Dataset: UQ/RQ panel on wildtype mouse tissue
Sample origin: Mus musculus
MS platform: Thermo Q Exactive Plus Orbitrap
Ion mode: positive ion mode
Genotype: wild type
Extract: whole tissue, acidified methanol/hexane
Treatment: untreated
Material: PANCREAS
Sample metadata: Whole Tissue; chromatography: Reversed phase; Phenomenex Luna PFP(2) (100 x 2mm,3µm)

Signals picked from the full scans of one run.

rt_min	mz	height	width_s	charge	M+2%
4.47	932.724	1.6e4	5	-	-
4.48	687.389	3.7e4	19	-	-
4.48	865.722	2.3e4	12	-	-
4.48	737.655	2.0e4	5	-	-
4.48	901.691	1.8e4	7	-	-
4.49	652.595	4.1e4	3	-	-
4.49	643.367	3.5e4	22	-	-
4.49	666.614	3.4e4	9	-	-
4.49	678.591	3.2e4	7	-	-
4.49	796.541	3.2e4	19	-	-
4.49	625.588	2.9e4	3	-	-
4.49	775.438	2.9e4	2	-	-
4.49	753.658	2.0e4	3	-	-
4.49	670.419	1.8e4	9	-	-
4.49	781.684	1.8e4	4	-	-
4.49	619.537	1.6e4	7	-	-
4.50	696.636	4.3e4	7	-	-
4.50	861.643	3.6e4	3	-	-
4.50	732.538	3.6e4	7	-	-
4.50	695.448	3.3e4	6	-	-
4.50	874.620	3.3e4	4	-	-
4.50	878.737	2.9e4	8	-	-
4.50	637.580	2.7e4	7	-	-
4.50	809.712	2.6e4	8	-	-
4.50	726.595	2.5e4	7	-	-
4.50	932.706	2.4e4	10	-	-
4.50	695.631	2.2e4	2	-	-
4.50	765.661	1.8e4	4	-	-
4.50	990.766	1.6e4	15	-	-
4.50	743.433	1.5e4	24	-	-
4.50	979.766	1.5e4	6	-	-
4.51	980.795	4.2e4	5	1	-
4.51	782.681	3.8e4	7	-	-
4.51	958.744	3.1e4	5	-	-
4.51	880.751	2.6e4	9	-	-
4.51	748.651	2.1e4	6	-	-
4.52	879.578	4.0e4	6	-	-
4.52	683.542	3.9e4	2	-	-
4.52	727.596	3.7e4	5	-	-
4.52	648.620	3.5e4	2	-	-
4.52	925.721	3.5e4	5	-	-
4.52	848.626	3.5e4	2	-	-
4.52	887.682	3.5e4	8	-	-
4.52	951.687	3.4e4	8	-	-
4.52	927.737	3.4e4	6	-	-
4.52	732.551	3.4e4	4	-	-
4.52	602.524	3.3e4	5	-	-
4.52	671.573	3.2e4	6	-	-
4.52	819.590	2.9e4	14	-	-
4.52	862.620	2.8e4	5	-	-
4.52	926.736	2.7e4	6	-	-
4.52	633.441	2.6e4	3	-	-
4.52	965.691	2.3e4	6	-	-
4.52	718.543	2.2e4	4	-	-
4.52	990.737	2.2e4	5	-	-
4.52	653.539	1.9e4	4	-	-
4.52	676.588	1.8e4	7	-	-
4.52	671.459	1.6e4	4	-	-
4.53	717.552	4.1e4	8	-	-
4.53	771.617	4.1e4	10	-	-
4.53	731.557	4.1e4	6	-	-
4.53	868.717	4.0e4	9	-	-
4.53	629.549	3.9e4	4	-	-
4.53	666.513	3.9e4	3	-	-
4.53	945.731	3.7e4	6	1	-
4.53	859.689	3.6e4	13	-	-
4.53	973.743	3.5e4	7	-	-
4.53	884.702	3.5e4	19	-	-
4.53	828.663	3.4e4	10	-	-
4.53	657.541	3.1e4	12	-	-
4.53	840.680	3.0e4	7	-	-
4.53	971.750	2.7e4	7	-	-
4.53	854.736	2.3e4	5	-	-
4.53	605.410	2.2e4	18	-	-
4.53	987.762	2.0e4	4	-	-
4.53	704.615	1.6e4	12	-	-
4.53	637.392	1.6e4	7	-	-
4.54	652.448	4.3e4	2	-	-
4.54	924.770	3.7e4	10	-	-
4.54	933.687	3.6e4	8	-	-
4.54	651.527	3.3e4	3	-	-
4.54	742.608	3.1e4	5	-	-
4.54	930.721	2.9e4	12	-	-
4.54	854.709	2.8e4	10	-	-
4.54	723.491	2.7e4	12	-	-
4.54	726.581	2.7e4	5	-	-
4.54	607.575	2.7e4	8	-	-
4.54	950.788	2.5e4	9	-	-
4.54	970.752	2.5e4	14	-	-
4.54	879.771	2.2e4	5	-	-
4.54	987.741	2.0e4	6	-	-
4.54	723.651	1.5e4	5	-	-
4.55	952.772	3.9e4	9	-	-
4.55	708.639	3.8e4	11	1	70
4.55	694.639	3.7e4	7	-	-
4.55	699.603	3.5e4	6	-	-
4.55	740.619	3.0e4	5	-	-
4.55	741.611	2.8e4	12	-	-
4.55	927.719	2.8e4	4	-	-
4.55	795.680	2.7e4	4	-	-
4.55	769.631	2.6e4	4	-	-
4.55	682.632	2.2e4	13	-	-
4.55	665.620	1.6e4	7	-	-
4.55	744.449	1.6e4	3	-	-
4.56	652.615	3.4e4	6	-	-
4.56	852.730	3.3e4	7	-	-
4.56	678.605	3.1e4	7	-	-
4.56	952.786	2.8e4	7	-	-
4.56	864.759	2.6e4	4	-	-
4.56	872.678	2.5e4	3	-	-
4.56	656.553	2.4e4	7	-	-
4.56	681.626	2.4e4	4	-	-
4.56	638.659	2.2e4	9	-	-
4.56	732.642	1.9e4	5	-	-
4.56	606.555	1.8e4	4	-	-
4.56	968.779	1.8e4	6	-	-
4.56	749.660	1.7e4	4	-	-
4.56	948.781	1.7e4	3	-	-
4.56	636.643	1.6e4	4	-	-
4.57	720.537	3.8e4	5	-	-
4.57	866.730	3.6e4	7	-	-
4.57	733.542	3.5e4	4	-	-
4.57	777.548	2.9e4	7	-	-
4.57	727.618	2.5e4	6	-	-
4.57	836.744	2.4e4	5	-	-
4.57	707.639	2.3e4	6	-	-
4.57	978.776	2.3e4	17	-	-
4.57	971.735	2.0e4	7	-	-
4.57	779.679	1.6e4	7	-	-
4.58	643.375	2.9e4	5	-	-
4.58	957.852	1.9e4	2	-	-
4.59	631.576	3.9e4	3	-	-
4.59	722.660	3.3e4	6	-	-
4.59	908.750	3.2e4	5	-	-
4.59	909.725	3.1e4	3	1	-
4.59	605.549	3.1e4	7	-	-
4.59	811.676	3.1e4	3	-	-
4.59	609.496	2.7e4	5	-	-
4.59	648.587	2.5e4	3	-	-
4.59	963.824	2.5e4	2	-	-
4.59	650.613	2.4e4	12	-	-
4.59	756.631	1.7e4	4	-	-
4.60	619.592	4.1e4	4	-	-
4.60	868.747	2.7e4	6	-	-
4.60	765.669	2.2e4	3	-	-
4.60	827.700	2.0e4	2	-	-
4.60	923.635	1.9e4	6	-	-
4.60	946.732	1.8e4	4	-	-
4.60	860.704	1.6e4	3	-	-
4.61	822.717	4.1e4	6	-	-
4.61	640.580	2.2e4	4	-	-
4.61	753.658	1.4e4	4	-	-
4.62	775.446	2.8e4	7	-	-
4.62	831.641	1.8e4	8	-	-
4.63	642.513	3.6e4	6	-	-
4.63	664.622	3.0e4	2	-	-
4.63	634.981	2.7e4	4	-	-
4.63	661.497	1.6e4	12	-	-
4.64	614.636	3.5e4	6	-	-
4.64	863.620	3.0e4	17	-	-
4.64	641.511	2.5e4	2	-	-
4.64	635.988	1.9e4	2	-	-
4.64	675.510	1.8e4	9	-	-
4.64	639.353	1.5e4	7	-	-
4.65	842.677	3.5e4	3	-	-
4.65	885.710	2.8e4	10	-	-
4.65	937.738	2.8e4	6	-	-
4.65	746.647	2.6e4	5	-	-
4.65	631.557	2.4e4	4	-	-
4.65	880.765	2.3e4	5	-	-
4.65	773.589	2.2e4	4	-	-
4.65	964.795	2.2e4	4	-	-
4.65	721.641	2.2e4	5	-	-
4.65	615.491	2.1e4	7	-	-
4.65	902.703	2.0e4	15	-	-
4.65	804.700	1.6e4	4	-	-
4.65	768.636	1.5e4	4	-	-
4.66	800.630	3.8e4	2	-	-
4.66	794.700	2.8e4	3	-	-
4.66	841.697	2.8e4	8	-	-
4.66	746.666	2.4e4	5	-	-
4.66	734.543	2.4e4	9	-	-
4.66	805.580	2.1e4	5	-	-
4.66	953.743	2.0e4	6	-	-
4.66	942.723	2.0e4	5	-	-
4.66	898.729	1.8e4	6	-	-
4.66	811.614	1.8e4	3	-	-
4.66	797.661	1.6e4	4	-	-
4.66	932.733	1.5e4	6	-	-
4.66	948.757	1.5e4	5	-	-
4.66	689.514	1.4e4	3	-	-
4.67	944.733	2.8e4	4	-	-
4.67	837.717	2.3e4	2	-	-
4.67	828.653	2.3e4	2	-	-
4.67	967.663	2.0e4	17	-	-
4.67	735.548	1.9e4	7	-	-
4.67	978.748	1.8e4	6	-	-
4.68	791.541	4.3e4	11	-	-
4.68	645.368	4.1e4	2	-	-
4.68	819.597	3.8e4	7	-	-
4.68	905.528	3.2e4	38	-	-
4.68	670.424	2.5e4	34	-	-
4.68	748.538	2.3e4	10	-	-
4.68	614.483	2.2e4	23	-	-
4.68	616.467	2.1e4	14	1	-
4.68	981.786	2.0e4	4	-	-
4.68	795.682	1.9e4	4	-	-
4.68	635.451	1.8e4	3	-	-
4.69	909.706	3.6e4	9	-	-
4.69	980.808	3.5e4	6	-	-
4.69	708.717	3.2e4	4	-	-
4.69	810.362	3.2e4	4	-	-
4.69	757.457	2.9e4	7	1	-
4.69	835.684	2.8e4	3	-	-
4.69	702.624	2.5e4	5	1	-
4.69	841.524	2.5e4	4	-	-
4.69	655.382	2.2e4	110	-	-
4.69	631.621	2.2e4	6	-	-
4.69	694.489	2.1e4	4	-	-
4.69	840.556	2.1e4	15	-	-
4.69	749.527	2.0e4	4	-	-
4.69	798.516	1.8e4	4	-	-
4.69	993.652	1.8e4	5	-	-
4.69	850.376	1.8e4	3	-	-
4.69	743.419	1.7e4	3	-	-
4.69	633.417	1.5e4	3	-	-
4.70	708.769	3.6e4	4	-	-
4.70	648.436	3.4e4	4	-	-
4.70	811.353	3.3e4	3	1	-
4.70	746.502	2.7e4	4	-	-
4.70	862.493	2.7e4	3	-	-
4.70	681.725	2.7e4	3	-	-
4.70	662.442	2.3e4	5	-	-
4.70	801.490	2.1e4	8	-	-
4.70	852.378	2.0e4	2	-	-
4.70	899.718	1.7e4	7	-	-
4.70	662.891	1.6e4	2	-	-
4.71	844.634	3.9e4	5	-	-
4.71	861.647	3.6e4	4	-	-
4.71	787.608	2.3e4	2	-	-
4.71	682.958	1.9e4	2	-	-
4.71	693.465	1.8e4	11	-	-
4.71	735.658	1.7e4	6	-	-
4.71	855.334	1.6e4	3	-	-
4.71	637.538	1.5e4	4	-	-
4.72	894.730	4.0e4	12	-	-
4.72	606.589	2.9e4	4	-	-
4.72	862.628	2.6e4	6	-	-
4.72	843.678	2.1e4	5	-	-
4.72	923.628	1.9e4	16	-	-
4.73	674.502	2.6e4	4	-	-
4.73	869.731	2.2e4	3	-	-
4.73	783.663	2.1e4	3	-	-
4.73	607.581	1.9e4	2	-	-
4.73	957.739	1.7e4	10	-	-
4.73	818.706	1.4e4	4	-	-
4.74	600.559	3.5e4	4	1	-
4.74	896.735	3.0e4	9	-	-
4.74	605.517	2.2e4	7	-	-
4.74	730.560	1.9e4	6	-	-
4.74	830.666	1.8e4	6	-	-
4.74	760.203	1.4e4	2	1	-
4.74	619.426	1.4e4	12	-	-
4.74	866.731	1.4e4	6	-	-
4.75	935.720	2.7e4	2	-	-
4.75	784.677	2.5e4	2	-	-
4.75	659.614	2.1e4	2	-	-
4.75	792.706	2.0e4	6	-	-
4.75	882.681	1.8e4	6	-	-
4.75	930.724	1.7e4	3	-	-
4.75	797.668	1.7e4	2	-	-
4.75	901.694	1.5e4	3	-	-
4.77	899.742	2.4e4	4	-	-
4.77	764.693	2.1e4	4	-	-
4.77	689.525	2.1e4	6	-	-
4.77	729.622	1.7e4	5	-	-
4.77	699.598	1.6e4	4	-	-
4.77	635.460	1.6e4	7	-	-
4.78	644.496	3.2e4	269	-	-
4.78	722.672	2.5e4	4	-	-
4.78	730.570	2.4e4	4	-	-
4.78	828.665	2.3e4	5	-	-
4.78	750.679	2.1e4	6	-	-
4.78	839.678	2.0e4	6	-	-
4.78	972.761	1.9e4	9	-	-
4.78	796.663	1.5e4	6	1	-
4.79	608.504	3.8e4	4	1	-
4.79	814.656	3.2e4	7	-	-
4.79	897.747	3.0e4	6	-	-
4.79	841.699	2.7e4	12	-	-
4.79	753.512	2.5e4	14	-	-
4.79	915.708	2.5e4	6	-	-
4.79	850.753	2.5e4	6	-	-
4.79	657.510	2.2e4	4	-	-
4.79	819.458	2.2e4	18	-	-
4.79	659.509	2.1e4	4	-	-
4.79	604.520	2.0e4	4	-	-
4.79	801.606	1.8e4	4	-	-
4.79	855.682	1.8e4	8	-	-
4.79	906.534	1.7e4	16	-	-
4.79	808.728	1.6e4	2	-	-
4.79	707.476	1.4e4	4	-	-
4.79	637.396	1.4e4	15	-	-
4.80	909.696	3.7e4	9	1	-
4.80	869.719	3.6e4	15	1	54
4.80	921.754	3.4e4	14	-	-
4.80	884.703	3.3e4	13	-	-
4.80	935.710	3.1e4	9	-	-
4.80	896.743	3.0e4	9	-	-
4.80	862.480	2.9e4	28	-	-
4.80	867.716	2.8e4	19	-	-
4.80	912.733	2.6e4	12	-	-
4.80	941.728	2.5e4	6	-	-
4.80	915.726	2.5e4	10	-	-
4.80	917.699	2.4e4	10	-	-
4.80	856.683	2.3e4	9	-	-
4.80	658.505	2.1e4	25	-	-
4.80	646.838	2.0e4	2	-	-
4.80	863.633	1.9e4	3	-	-
4.80	901.715	1.9e4	6	-	-
4.80	938.745	1.8e4	7	-	-
4.80	790.620	1.8e4	4	-	-
4.80	929.745	1.8e4	9	-	-
4.80	694.637	1.7e4	6	-	-
4.80	859.701	1.6e4	10	-	-
4.80	958.755	1.5e4	10	-	-
4.80	746.516	1.5e4	6	-	-
4.81	666.642	4.3e4	10	-	-
4.81	748.542	3.9e4	6	-	-
4.81	897.737	3.2e4	16	1	-
4.81	675.073	2.6e4	4	-	-
4.81	704.527	2.6e4	7	-	-
4.81	742.493	2.5e4	4	-	-
4.81	702.534	2.4e4	9	-	-
4.81	765.519	2.4e4	14	-	-
4.81	646.389	2.0e4	2	-	-
4.81	946.756	1.9e4	9	-	-
4.81	923.751	1.8e4	4	-	-
4.81	778.690	1.7e4	10	-	-
4.81	609.595	1.6e4	10	-	-
4.81	889.672	1.6e4	9	-	-
4.81	660.494	1.6e4	17	-	-
4.81	887.709	1.5e4	4	-	-
4.81	873.688	1.4e4	7	-	-
4.81	698.595	1.4e4	4	-	-
4.82	666.637	4.0e4	5	-	-
4.82	848.739	3.6e4	5	1	-
4.82	806.728	3.2e4	5	1	-
4.82	654.624	3.1e4	4	1	-
4.82	716.545	2.0e4	28	-	-
4.82	647.445	1.7e4	6	-	-
4.82	930.736	1.6e4	9	-	-
4.82	975.758	1.6e4	7	-	-
4.83	642.592	4.1e4	6	1	-
4.83	621.447	3.9e4	16	-	-
4.83	624.607	3.8e4	10	1	-
4.83	604.612	3.7e4	4	-	-
4.83	925.731	2.5e4	6	-	-
4.83	835.553	2.4e4	11	-	-
4.83	858.684	2.4e4	3	-	-
4.83	696.503	2.3e4	7	-	-
4.83	697.503	2.2e4	6	-	-
4.83	767.519	1.8e4	9	-	-
4.83	946.740	1.5e4	8	-	-
4.84	734.562	2.3e4	8	-	-
4.84	651.547	2.0e4	5	1	-
4.84	619.531	1.7e4	6	-	-
4.84	940.749	1.6e4	8	-	-
4.85	769.590	3.4e4	3	-	-
4.85	842.685	2.7e4	7	-	-
4.85	730.671	2.3e4	4	1	32
4.85	847.634	1.8e4	6	-	-
4.85	712.491	1.7e4	4	-	-
4.85	801.477	1.7e4	6	-	-
4.86	928.751	2.1e4	7	-	-
4.86	765.652	1.7e4	4	-	-
4.86	939.741	1.5e4	2	-	-
4.87	717.560	1.6e4	12	-	-
4.88	804.713	1.7e4	2	-	-
4.89	796.519	2.3e4	4	-	-
4.89	811.613	2.3e4	4	-	-
4.89	816.648	2.0e4	11	-	-
4.89	964.812	1.7e4	4	-	-
4.89	801.487	1.6e4	7	-	-
4.89	777.576	1.4e4	31	-	-
4.91	791.536	2.3e4	9	-	-
4.91	886.732	1.7e4	3	-	-
4.91	819.474	1.7e4	5	-	-
4.91	701.396	1.6e4	6	-	-
4.92	607.528	3.7e4	5	-	-
4.92	686.643	3.5e4	3	-	-
4.92	614.633	3.2e4	4	-	-
4.92	642.612	2.2e4	4	1	-
4.92	746.503	1.9e4	11	-	-
4.92	687.635	1.6e4	4	1	-
4.92	665.571	1.5e4	4	-	-
4.93	747.511	1.9e4	8	-	-
4.93	908.692	1.4e4	6	-	-
4.93	743.425	1.4e4	4	-	-
4.94	912.719	4.0e4	2	-	-
